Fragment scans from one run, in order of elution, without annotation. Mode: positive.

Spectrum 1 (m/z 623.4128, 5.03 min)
peak_mz | Int.
151.0411 | 7
161.1376 | 7
233.0830 | 11
247.1288 | 14
275.1981 | 15
294.2098 | 7
315.1928 | 100
316.1960 | 10
331.1583 | 11
332.0934 | 7
333.2035 | 13
349.1691 | 13
507.1192 | 10
547.3352 | 9

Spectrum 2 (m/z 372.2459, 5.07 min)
peak_mz | Int.
133.0980 | 14
149.0927 | 17
198.1558 | 13
232.1297 | 15
233.1377 | 24
241.0759 | 13
262.1422 | 29
274.1396 | 25
275.1555 | 16
279.1285 | 12
288.1678 | 28
349.1638 | 14
354.2027 | 14
370.2353 | 100

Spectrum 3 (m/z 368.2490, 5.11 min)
peak_mz | Int.
75.9938 | 48
95.0885 | 43
100.1096 | 73
121.0485 | 43
149.1325 | 49
151.9890 | 48
166.0955 | 45
205.1175 | 45
262.1378 | 100
275.1638 | 92
275.2018 | 65
311.1850 | 71
349.1671 | 57
366.2652 | 86

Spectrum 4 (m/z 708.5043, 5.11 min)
peak_mz | Int.
262.1399 | 3
354.2434 | 3
359.2203 | 3
361.2326 | 26
362.2372 | 4
363.2414 | 4
370.2009 | 4
372.2149 | 100
373.2170 | 22

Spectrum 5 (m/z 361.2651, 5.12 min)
peak_mz | Int.
105.0721 | 4
117.0690 | 3
133.1036 | 3
136.1185 | 3
145.0159 | 3
156.1232 | 5
194.1735 | 3
216.1332 | 3
249.1314 | 3
300.2439 | 4
300.3301 | 4
322.1647 | 3
335.1427 | 4
359.2184 | 100

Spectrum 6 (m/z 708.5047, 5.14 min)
peak_mz | Int.
262.1385 | 8
359.2167 | 8
361.2351 | 42
362.2377 | 11
370.2340 | 3
372.2139 | 100
373.2167 | 23
374.2231 | 7

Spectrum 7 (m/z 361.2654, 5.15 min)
peak_mz | Int.
107.0845 | 7
148.0869 | 6
153.0970 | 6
164.0171 | 6
169.8656 | 6
170.1069 | 6
189.1244 | 5
230.0641 | 6
246.1347 | 5
275.2019 | 8
288.9908 | 6
304.2310 | 6
341.2138 | 6
359.2198 | 100

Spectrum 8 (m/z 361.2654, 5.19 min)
peak_mz | Int.
230.1299 | 9
256.7195 | 7
257.1896 | 9
258.2649 | 7
275.1990 | 14
276.2094 | 11
278.1800 | 7
286.3116 | 7
299.2000 | 9
303.2323 | 8
304.2381 | 10
343.1639 | 15
357.2006 | 8
359.2189 | 100

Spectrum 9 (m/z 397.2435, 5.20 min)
peak_mz | Int.
179.0396 | 5
188.9960 | 5
219.0713 | 5
263.1708 | 5
299.0694 | 5
319.1420 | 5
319.2216 | 7
331.1542 | 8
361.2342 | 100
362.2374 | 19
364.1878 | 6
368.1858 | 5
388.1853 | 5
395.2737 | 5

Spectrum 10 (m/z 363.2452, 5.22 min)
peak_mz | Int.
361.2347 | 100

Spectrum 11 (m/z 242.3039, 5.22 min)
peak_mz | Int.
147.0381 | 48
161.0115 | 40
162.9717 | 100
163.9867 | 38
165.0893 | 58
167.0651 | 43
184.0962 | 52
190.0780 | 52
191.1027 | 40
195.1313 | 41
199.0982 | 94
209.1266 | 45
224.1036 | 45
232.1575 | 40

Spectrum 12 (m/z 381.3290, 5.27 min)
peak_mz | Int.
127.9975 | 51
133.1012 | 50
147.0765 | 63
186.9878 | 48
235.7943 | 50
237.0180 | 67
252.1015 | 52
259.1607 | 51
267.1570 | 88
270.1529 | 50
282.1550 | 56
317.1803 | 52
362.2629 | 70
379.2416 | 100

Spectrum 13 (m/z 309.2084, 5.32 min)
peak_mz | Int.
183.0348 | 12
183.1363 | 9
262.1776 | 8
263.1651 | 9
267.1603 | 11
271.1702 | 11
290.1981 | 53
290.7006 | 14
290.8070 | 8
291.1638 | 14
293.7529 | 8
298.1721 | 9
299.2054 | 100
299.7087 | 27

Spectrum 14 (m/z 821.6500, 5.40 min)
peak_mz | Int.
281.1398 | 3
295.1567 | 46
296.1599 | 14
301.1733 | 13
313.1688 | 45
314.1721 | 10
327.1798 | 4
331.1792 | 15
332.1828 | 4
551.3616 | 100
552.3639 | 34
553.3634 | 9
565.3749 | 27
566.3784 | 12

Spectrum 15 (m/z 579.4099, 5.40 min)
peak_mz | Int.
179.0679 | 12
253.2130 | 9
263.1317 | 13
281.1418 | 9
290.1961 | 9
293.2051 | 15
301.1727 | 24
309.1814 | 100
310.1828 | 23
311.1787 | 9
321.1294 | 16
346.1982 | 9
425.3075 | 19
481.2710 | 9

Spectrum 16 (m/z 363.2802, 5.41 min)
peak_mz | Int.
143.0887 | 6
159.0406 | 7
193.8964 | 6
207.1229 | 6
249.1880 | 7
261.0768 | 6
267.0812 | 6
286.1432 | 6
286.3048 | 10
293.0371 | 6
293.2103 | 22
295.2094 | 7
326.2419 | 6
361.2343 | 100

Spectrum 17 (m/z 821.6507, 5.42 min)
peak_mz | Int.
295.1573 | 72
296.1613 | 9
301.1708 | 11
313.1683 | 61
314.1750 | 12
327.1846 | 5
331.1779 | 32
336.1807 | 5
343.1812 | 5
551.3630 | 100
552.3645 | 48
553.3621 | 8
555.3540 | 5
565.3754 | 24

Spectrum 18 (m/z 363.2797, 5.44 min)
peak_mz | Int.
94.0668 | 6
95.0807 | 6
137.0580 | 6
137.1000 | 6
168.0759 | 6
179.1088 | 6
216.9149 | 6
220.9158 | 6
288.1393 | 6
293.2072 | 46
294.1792 | 6
301.1721 | 9
316.2069 | 6
361.2351 | 100

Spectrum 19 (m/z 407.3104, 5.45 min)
peak_mz | Int.
142.9792 | 17
156.0436 | 17
171.0452 | 17
213.0755 | 24
248.1619 | 19
293.2093 | 100
294.2107 | 21
313.1649 | 27
357.1743 | 15
387.1562 | 64
388.1598 | 32
393.2602 | 17
405.1713 | 19
405.2546 | 50

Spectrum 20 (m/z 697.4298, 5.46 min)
peak_mz | Int.
293.2056 | 10
359.2246 | 5
361.2344 | 8
363.2107 | 4
425.1329 | 38
425.1848 | 5
426.1394 | 13
427.1502 | 100
428.1560 | 24
429.1600 | 5
430.2683 | 5
430.7601 | 4
431.1309 | 5
444.2343 | 4

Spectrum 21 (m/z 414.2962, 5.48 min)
peak_mz | Int.
199.0981 | 47
240.0969 | 34
240.1346 | 37
281.1345 | 63
290.7034 | 30
299.2069 | 50
313.1689 | 31
364.2244 | 41
366.2451 | 31
396.2504 | 83
397.2500 | 45
409.2928 | 48
411.2717 | 100
412.2719 | 81

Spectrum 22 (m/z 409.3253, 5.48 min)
peak_mz | Int.
185.0802 | 24
189.1653 | 30
225.1824 | 23
240.1333 | 23
281.1357 | 100
282.1461 | 28
295.1599 | 22
309.1679 | 36
313.1641 | 23
327.1843 | 26
333.2056 | 22
371.1585 | 23
407.2181 | 26
407.2744 | 83

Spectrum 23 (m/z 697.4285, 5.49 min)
peak_mz | Int.
293.2102 | 9
320.1736 | 5
361.2368 | 5
362.2403 | 10
363.2415 | 5
383.1562 | 5
409.1454 | 7
425.1340 | 26
426.1334 | 9
426.2334 | 5
427.1522 | 100
427.2286 | 6
428.1578 | 24
431.1311 | 9

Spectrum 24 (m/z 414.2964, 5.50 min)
peak_mz | Int.
199.0950 | 42
200.1013 | 18
231.0861 | 24
281.1333 | 73
282.1348 | 18
295.1576 | 26
309.1692 | 23
327.1903 | 23
364.2220 | 34
365.2290 | 17
396.2512 | 100
397.2528 | 41
411.2749 | 31
412.2747 | 29

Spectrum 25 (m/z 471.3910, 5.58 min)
peak_mz | Int.
134.0953 | 43
204.1402 | 14
232.1354 | 45
309.1727 | 18
313.2168 | 16
313.7215 | 25
318.2308 | 21
318.7335 | 18
327.2349 | 25
327.7355 | 22
336.2407 | 100
336.7450 | 93
337.2442 | 22
339.2458 | 19

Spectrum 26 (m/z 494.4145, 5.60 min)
peak_mz | Int.
169.1090 | 6
272.1264 | 12
309.1733 | 8
309.2230 | 10
313.2148 | 7
318.2309 | 25
318.7338 | 13
327.1806 | 11
327.2338 | 23
327.7346 | 7
336.2415 | 100
336.7426 | 45
337.2406 | 15
338.2378 | 7

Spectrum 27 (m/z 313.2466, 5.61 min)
peak_mz | Int.
114.0358 | 37
155.1399 | 37
168.0163 | 37
187.1143 | 44
205.1256 | 40
235.2079 | 56
277.2136 | 87
282.1413 | 55
285.1966 | 39
290.1992 | 66
291.1672 | 37
299.1998 | 51
309.1719 | 100
310.1735 | 54

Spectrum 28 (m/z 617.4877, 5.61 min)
peak_mz | Int.
217.1989 | 4
233.1889 | 4
235.2090 | 5
281.2487 | 6
301.1736 | 100
302.1772 | 25
309.1869 | 5
318.2281 | 5
328.2480 | 4
336.2418 | 9
336.7393 | 4
339.2521 | 13
448.8306 | 5
579.0941 | 4

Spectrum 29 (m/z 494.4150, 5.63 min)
peak_mz | Int.
125.0943 | 7
196.1217 | 6
254.1127 | 7
272.1240 | 7
309.1737 | 9
313.2200 | 8
318.2308 | 17
318.7304 | 11
327.2359 | 23
327.7378 | 14
336.2411 | 100
336.7433 | 71
337.2449 | 19
338.2348 | 7

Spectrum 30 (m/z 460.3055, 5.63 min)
peak_mz | Int.
161.1298 | 22
173.1007 | 22
182.8506 | 25
204.1039 | 24
298.2093 | 27
309.2395 | 22
310.1674 | 26
313.7274 | 40
316.2158 | 33
325.2177 | 35
327.1826 | 61
328.7595 | 25
336.2398 | 100
336.7380 | 53

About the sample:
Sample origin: Cyanobacteria
Mass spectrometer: maXis
Preparation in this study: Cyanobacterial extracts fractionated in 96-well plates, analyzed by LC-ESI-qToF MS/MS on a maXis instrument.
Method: LC-ESI-qToF MS/MS, maXis
Dataset: Cyanobacteria
